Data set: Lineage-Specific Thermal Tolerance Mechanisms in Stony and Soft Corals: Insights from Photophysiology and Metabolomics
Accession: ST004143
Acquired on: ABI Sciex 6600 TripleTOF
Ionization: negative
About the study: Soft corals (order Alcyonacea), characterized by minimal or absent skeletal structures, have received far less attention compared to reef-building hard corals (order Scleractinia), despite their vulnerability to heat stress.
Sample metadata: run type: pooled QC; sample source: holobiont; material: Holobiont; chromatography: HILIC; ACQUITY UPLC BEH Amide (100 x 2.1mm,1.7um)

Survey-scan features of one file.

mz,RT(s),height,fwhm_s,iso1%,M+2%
725.211,152,2.5e6,5,56,-
1000.564,152,1.9e6,17,58,-
174.043,152,1.8e6,25,-,-
798.527,152,1.3e6,15,-,-
183.016,152,1.1e6,10,-,-
681.350,152,1.1e6,12,-,-
467.242,152,9.1e5,13,-,-
151.026,152,7.9e5,11,-,-
156.031,152,7.4e5,5,-,-
342.265,152,3.9e6,3,-,-
267.047,152,3.1e6,5,-,-
934.560,152,2.4e6,10,-,-
415.146,152,1.9e6,13,-,-
650.190,152,1.6e6,7,59,-
637.288,152,1.5e6,10,-,-
449.231,152,1.5e6,12,-,-
163.051,152,1.4e6,7,-,-
655.334,152,1.3e6,11,-,-
246.008,152,1.2e6,30,-,-
555.229,152,1.2e6,9,-,-
555.341,152,1.1e6,12,-,-
480.310,152,1.0e6,3,-,-
124.004,152,1.0e6,7,-,-
555.240,152,9.6e5,9,-,-
334.105,152,9.1e5,10,-,-
865.511,152,8.7e5,3,-,-
148.041,152,8.6e5,15,-,-
202.988,152,7.8e5,11,-,-
164.047,152,7.4e5,18,-,-
976.563,152,7.4e5,6,-,-
138.031,152,6.9e5,11,-,-
399.141,153,6.4e6,38,20,-
204.051,153,5.9e6,5,-,-
627.285,153,5.6e6,7,40,-
812.243,153,4.1e6,4,52,28
342.034,153,4.1e6,5,-,-
199.988,153,3.9e6,9,-,-
930.530,153,3.1e6,11,-,-
571.280,153,2.8e6,7,28,-
286.042,153,2.8e6,4,-,-
509.289,153,2.3e6,3,-,-
608.187,153,2.0e6,7,38,-
118.041,153,1.9e6,42,-,-
254.055,153,1.8e6,5,-,-
311.296,153,1.7e6,8,-,-
551.505,153,1.5e6,5,-,-
535.474,153,1.5e6,7,-,-
126.020,153,1.4e6,7,-,-
159.020,153,1.3e6,7,-,-
465.299,153,1.3e6,17,-,-
549.489,153,1.2e6,6,-,-
780.520,153,1.2e6,3,-,-
577.269,153,1.1e6,12,-,-
936.576,153,1.0e6,9,-,-
636.225,153,9.6e5,17,-,-
277.218,153,9.6e5,10,-,-
671.329,153,9.1e5,9,-,-
989.550,153,9.0e5,9,-,-
533.458,153,8.8e5,4,-,-
197.058,153,7.4e5,12,-,-
132.057,153,7.4e5,22,-,-
166.015,153,7.0e5,8,-,-
311.223,153,6.7e5,11,-,-
206.046,153,6.6e5,8,-,-
114.936,153,6.6e5,8,-,-
121.030,153,6.6e5,7,-,-
205.062,154,7.8e6,5,-,-
418.021,154,4.9e6,5,-,-
141.017,154,3.4e6,28,-,-
109.041,154,2.7e6,37,-,-
283.264,154,2.6e6,34,-,-
734.550,154,1.4e6,5,-,-
285.207,154,1.3e6,24,-,-
330.041,154,1.2e6,5,-,-
675.358,154,9.9e5,10,-,-
144.020,154,6.1e5,7,-,-
667.206,154,1.3e7,7,55,24
201.026,154,8.2e6,12,13,15
523.474,154,4.9e6,5,37,-
184.010,154,4.5e6,12,-,-
537.489,154,4.4e6,5,40,-
225.055,154,2.8e6,4,-,-
320.053,154,2.7e6,5,-,-
129.056,154,2.0e6,12,-,-
521.458,154,2.0e6,5,37,-
328.250,154,1.6e6,3,-,-
133.004,154,1.3e6,5,-,-
197.022,154,1.3e6,9,-,-
402.043,154,1.0e6,3,-,-
505.427,154,9.1e5,3,-,-
189.980,154,8.8e5,8,-,-
178.051,154,8.7e5,5,-,-
268.094,154,7.2e5,5,-,-
237.055,155,6.6e6,5,-,-
483.274,155,6.4e6,3,28,-
312.073,155,3.3e6,5,-,-
607.184,155,3.3e6,7,-,-
171.103,155,3.1e6,8,-,-
507.443,155,1.9e6,5,41,-
493.427,155,1.6e6,7,-,-
